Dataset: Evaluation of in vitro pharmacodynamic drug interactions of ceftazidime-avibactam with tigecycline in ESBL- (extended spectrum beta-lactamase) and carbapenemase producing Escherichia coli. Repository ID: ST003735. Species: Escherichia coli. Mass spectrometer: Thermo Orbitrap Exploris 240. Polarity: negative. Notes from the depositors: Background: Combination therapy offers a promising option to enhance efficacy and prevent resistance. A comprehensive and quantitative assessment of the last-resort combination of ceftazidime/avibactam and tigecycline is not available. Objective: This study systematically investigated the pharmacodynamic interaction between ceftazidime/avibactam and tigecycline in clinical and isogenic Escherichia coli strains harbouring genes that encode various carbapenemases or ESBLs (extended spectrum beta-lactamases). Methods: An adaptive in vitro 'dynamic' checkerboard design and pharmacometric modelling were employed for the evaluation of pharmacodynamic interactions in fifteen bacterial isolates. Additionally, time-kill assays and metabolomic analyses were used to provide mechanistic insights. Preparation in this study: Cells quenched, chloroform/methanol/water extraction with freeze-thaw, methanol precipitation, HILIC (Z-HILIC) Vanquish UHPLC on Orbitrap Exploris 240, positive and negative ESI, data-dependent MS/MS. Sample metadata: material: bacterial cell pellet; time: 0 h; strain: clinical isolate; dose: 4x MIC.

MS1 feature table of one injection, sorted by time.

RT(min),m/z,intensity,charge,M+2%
1.60,327.8103,5.5e5,-,-
1.60,157.0871,5.4e5,-,-
1.60,336.7760,5.3e5,-,-
1.60,318.7243,5.2e5,-,-
1.60,240.8757,5.0e5,-,-
1.60,249.8407,5.0e5,-,-
1.60,520.3045,4.7e5,-,-
1.60,356.1039,4.7e5,-,-
1.60,494.2889,4.1e5,-,-
1.60,394.6967,3.8e5,-,-
1.60,334.7779,3.7e5,-,-
1.60,338.7739,3.4e5,-,-
1.60,134.0473,2.7e5,-,-
1.60,261.1246,2.6e5,-,-
1.60,307.7613,2.4e5,-,-
1.60,218.8283,2.2e5,-,-
1.60,187.0548,1.9e5,-,-
1.60,156.9124,1.8e5,-,-
1.60,204.1242,1.5e5,-,-
1.60,71.0139,1.4e5,-,-
1.60,324.1122,1.2e5,-,-
1.60,241.9684,9.5e4,-,-
1.61,101.0609,1.5e6,-,-
1.61,227.7938,8.6e5,-,-
1.61,233.0932,6.6e5,-,-
1.61,241.0831,2.8e5,-,-
1.61,480.3003,1.3e5,-,-
1.62,132.8680,1.3e6,-,-
1.62,153.0671,1.9e5,-,-
1.62,185.0933,1.7e5,-,-
1.63,424.2475,3.9e5,1,-
1.63,319.1301,2.8e5,1,-
1.63,422.2317,9.7e4,-,-
1.64,129.0194,1.0e5,-,-
1.64,412.3185,1.0e5,-,-
1.64,347.0345,7.7e4,-,-
1.65,285.1125,2.1e5,-,-
1.66,109.0408,2.9e5,-,-
1.66,714.0412,2.1e5,1,-
1.66,196.0712,1.9e5,-,-
1.66,132.0568,1.8e5,-,-
1.66,145.0521,1.6e5,-,-
1.66,120.0568,1.5e5,-,-
1.66,157.0522,1.2e5,-,-
1.66,171.0679,1.2e5,-,-
1.66,118.0412,1.1e5,-,-
1.66,133.0520,9.5e4,-,-
1.66,123.0565,8.9e4,-,-
1.66,163.0627,8.6e4,-,-
1.66,105.0459,7.6e4,-,-
1.67,167.8368,7.2e5,-,-
1.67,171.8319,2.8e5,-,-
1.67,107.0364,1.5e5,-,-
1.67,158.8710,9.1e4,-,-
1.67,130.0412,9.0e4,-,-
1.68,186.1137,2.5e5,-,-
1.69,163.0402,1.2e6,1,-
1.69,389.2916,9.1e4,-,-
1.70,132.8679,1.7e6,-,-
1.70,91.0554,1.9e5,-,-
1.70,133.9918,1.8e5,-,-
1.70,136.8918,1.6e5,-,-
1.70,219.0776,1.1e5,-,-
1.70,199.9528,9.9e4,-,-
1.70,309.1746,7.7e4,-,-
1.71,112.0171,5.5e5,-,-
1.71,245.0293,5.2e5,-,-
1.71,134.8663,4.2e5,-,-
1.71,134.8948,4.2e5,-,-
1.71,261.0033,2.7e5,-,-
1.71,208.9186,2.3e5,-,-
1.71,265.1481,1.9e5,1,-
1.71,193.0232,1.5e5,-,-
1.71,173.8293,1.3e5,-,-
1.71,328.1689,7.9e4,-,-
1.71,160.9357,7.8e4,-,-
1.72,167.8369,9.2e5,-,-
1.72,134.8651,8.9e5,-,-
1.72,210.9164,9.6e4,-,-
1.72,165.0195,8.0e4,-,-
1.72,136.8619,7.9e4,-,-
1.73,61.0182,2.1e6,-,-
1.74,169.8339,7.7e5,-,-
1.75,163.0840,8.6e4,-,-
1.76,285.1458,4.3e5,1,8
1.76,180.0338,2.0e5,-,-
1.76,253.1196,1.0e5,-,-
1.76,145.0872,8.8e4,-,-
1.79,315.0949,1.3e5,-,-
1.80,155.8744,5.1e5,-,-
1.80,171.8320,2.9e5,-,-
1.80,157.8725,2.0e5,-,-
1.80,159.8697,8.6e4,-,-
1.80,179.9188,7.6e4,-,-
1.81,106.0412,1.1e6,1,-
1.81,181.0178,9.0e4,-,-
1.82,76.5000,1.3e5,-,-
1.83,233.1046,3.5e5,1,-
1.84,334.1624,1.0e5,-,-
1.84,439.2932,9.3e4,1,-
